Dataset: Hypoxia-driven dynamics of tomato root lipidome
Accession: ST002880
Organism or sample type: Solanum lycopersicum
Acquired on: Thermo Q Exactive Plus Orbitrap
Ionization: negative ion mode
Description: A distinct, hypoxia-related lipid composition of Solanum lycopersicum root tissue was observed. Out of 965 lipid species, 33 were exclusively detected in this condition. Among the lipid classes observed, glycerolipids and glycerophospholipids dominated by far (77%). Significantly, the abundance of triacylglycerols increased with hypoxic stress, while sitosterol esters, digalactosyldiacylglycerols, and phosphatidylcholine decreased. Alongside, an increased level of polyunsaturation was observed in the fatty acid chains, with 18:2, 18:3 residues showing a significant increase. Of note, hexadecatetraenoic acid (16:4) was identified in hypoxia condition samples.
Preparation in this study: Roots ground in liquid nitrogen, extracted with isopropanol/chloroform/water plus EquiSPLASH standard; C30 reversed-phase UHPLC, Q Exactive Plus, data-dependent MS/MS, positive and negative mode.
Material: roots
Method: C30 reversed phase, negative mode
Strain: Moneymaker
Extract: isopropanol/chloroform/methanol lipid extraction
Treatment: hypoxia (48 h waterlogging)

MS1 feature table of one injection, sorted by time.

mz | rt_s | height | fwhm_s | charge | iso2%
127.039 | 1665 | 6.0e4 | 337 | - | -
112.945 | 1668 | 1.8e5 | 10 | - | -
984.796 | 1673 | 8.8e4 | 6 | - | -
113.024 | 1677 | 1.5e5 | 18 | - | -
997.808 | 1681 | 1.3e5 | 6 | 1 | -
971.792 | 1682 | 6.7e4 | 6 | - | -
985.808 | 1685 | 1.5e5 | 6 | 1 | -
937.860 | 1687 | 1.9e5 | 6 | 1 | -
112.980 | 1688 | 2.2e5 | 24 | - | -
116.920 | 1693 | 4.3e5 | 68 | - | -
879.745 | 1693 | 2.5e5 | 6 | - | -
186.887 | 1693 | 7.8e4 | 41 | - | -
189.888 | 1693 | 7.7e4 | 21 | - | -
158.892 | 1693 | 5.5e4 | 94 | - | -
216.879 | 1695 | 3.8e5 | 42 | - | -
224.880 | 1695 | 2.7e5 | 65 | - | -
221.878 | 1695 | 2.5e5 | 68 | - | -
190.888 | 1695 | 1.8e5 | 90 | - | -
243.953 | 1695 | 1.5e5 | 82 | - | -
187.888 | 1695 | 1.3e5 | 87 | - | -
168.835 | 1695 | 1.2e5 | 103 | - | -
188.887 | 1695 | 1.2e5 | 65 | - | -
184.889 | 1695 | 1.1e5 | 93 | - | -
129.975 | 1695 | 1.1e5 | 10 | - | -
251.885 | 1695 | 6.3e4 | 85 | - | -
161.893 | 1695 | 6.2e4 | 53 | - | -
193.879 | 1695 | 6.2e4 | 114 | - | -
281.898 | 1695 | 6.1e4 | 93 | - | -
198.966 | 1695 | 5.9e4 | 34 | - | -
164.894 | 1695 | 5.7e4 | 101 | - | -
213.910 | 1696 | 3.1e5 | 146 | - | -
214.909 | 1696 | 8.9e4 | 133 | - | -
228.982 | 1698 | 5.7e4 | 152 | - | -
112.945 | 1700 | 1.9e5 | 8 | - | -
767.729 | 1701 | 2.8e5 | 8 | 1 | 17
999.824 | 1701 | 6.3e4 | 6 | - | -
101.932 | 1706 | 1.3e5 | 64 | - | -
302.954 | 1706 | 7.4e4 | 72 | - | -
296.893 | 1706 | 5.7e4 | 92 | - | -
965.891 | 1711 | 1.9e5 | 6 | 1 | -
113.023 | 1712 | 2.1e5 | 16 | - | -
781.745 | 1716 | 2.0e5 | 6 | 1 | -
348.886 | 1716 | 1.1e5 | 91 | - | -
112.946 | 1717 | 2.0e5 | 57 | - | -
227.981 | 1719 | 2.7e5 | 647 | - | -
112.980 | 1719 | 2.3e5 | 38 | - | -
397.889 | 1719 | 8.5e4 | 139 | - | -
146.965 | 1721 | 3.0e5 | 37 | - | -
163.839 | 1721 | 2.4e5 | 30 | - | -
165.836 | 1721 | 2.3e5 | 30 | - | -
170.832 | 1721 | 2.0e5 | 89 | - | -
195.024 | 1721 | 1.9e5 | 104 | - | -
293.049 | 1721 | 1.8e5 | 10 | - | -
144.027 | 1721 | 1.5e5 | 66 | - | -
112.944 | 1721 | 1.4e5 | 16 | - | -
192.856 | 1721 | 1.3e5 | 55 | - | -
264.934 | 1721 | 1.2e5 | 29 | - | -
175.980 | 1721 | 8.6e4 | 35 | - | -
316.948 | 1721 | 7.1e4 | 32 | - | -
167.833 | 1721 | 6.4e4 | 23 | - | -
224.999 | 1721 | 5.6e4 | 26 | - | -
234.924 | 1722 | 1.8e5 | 110 | - | -
190.859 | 1722 | 1.7e5 | 119 | - | -
113.024 | 1724 | 2.0e5 | 9 | - | -
272.019 | 1724 | 1.5e5 | 211 | - | -
112.981 | 1725 | 1.6e5 | 9 | - | -
795.760 | 1728 | 4.2e5 | 6 | 1 | 16
241.856 | 1728 | 3.1e5 | 96 | - | -
243.853 | 1728 | 2.2e5 | 84 | - | -
317.006 | 1728 | 1.9e5 | 140 | - | -
170.943 | 1728 | 1.3e5 | 36 | - | -
295.950 | 1728 | 1.1e5 | 71 | - | -
270.870 | 1728 | 5.5e4 | 48 | - | -
248.947 | 1728 | 5.2e4 | 132 | - | -
319.873 | 1730 | 2.4e5 | 138 | - | -
210.916 | 1730 | 1.7e5 | 147 | - | -
172.829 | 1730 | 1.0e5 | 79 | - | -
236.921 | 1730 | 7.2e4 | 82 | - | -
103.975 | 1730 | 5.3e4 | 37 | - | -
268.876 | 1735 | 9.6e4 | 123 | - | -
112.980 | 1737 | 2.1e5 | 12 | - | -
113.024 | 1738 | 2.1e5 | 17 | - | -
246.852 | 1738 | 8.8e4 | 139 | - | -
809.776 | 1740 | 8.6e4 | 5 | - | -
250.847 | 1740 | 6.2e4 | 138 | - | -
113.022 | 1747 | 1.4e5 | 13 | - | -
321.870 | 1747 | 8.5e4 | 143 | - | -
285.032 | 1748 | 1.1e5 | 125 | - | -
248.849 | 1748 | 1.1e5 | 118 | - | -
455.848 | 1748 | 6.9e4 | 102 | - | -
520.910 | 1748 | 6.0e4 | 85 | - | -
823.792 | 1751 | 2.3e5 | 5 | 1 | -
228.905 | 1755 | 3.4e5 | 199 | - | -
112.946 | 1756 | 1.9e5 | 9 | - | -
113.024 | 1759 | 2.0e5 | 10 | - | -
112.945 | 1760 | 1.8e5 | 6 | - | -
837.807 | 1762 | 9.4e4 | 5 | 1 | -
112.981 | 1765 | 2.0e5 | 24 | - | -
112.945 | 1766 | 1.8e5 | 11 | - | -
851.823 | 1771 | 3.5e5 | 6 | 1 | 18
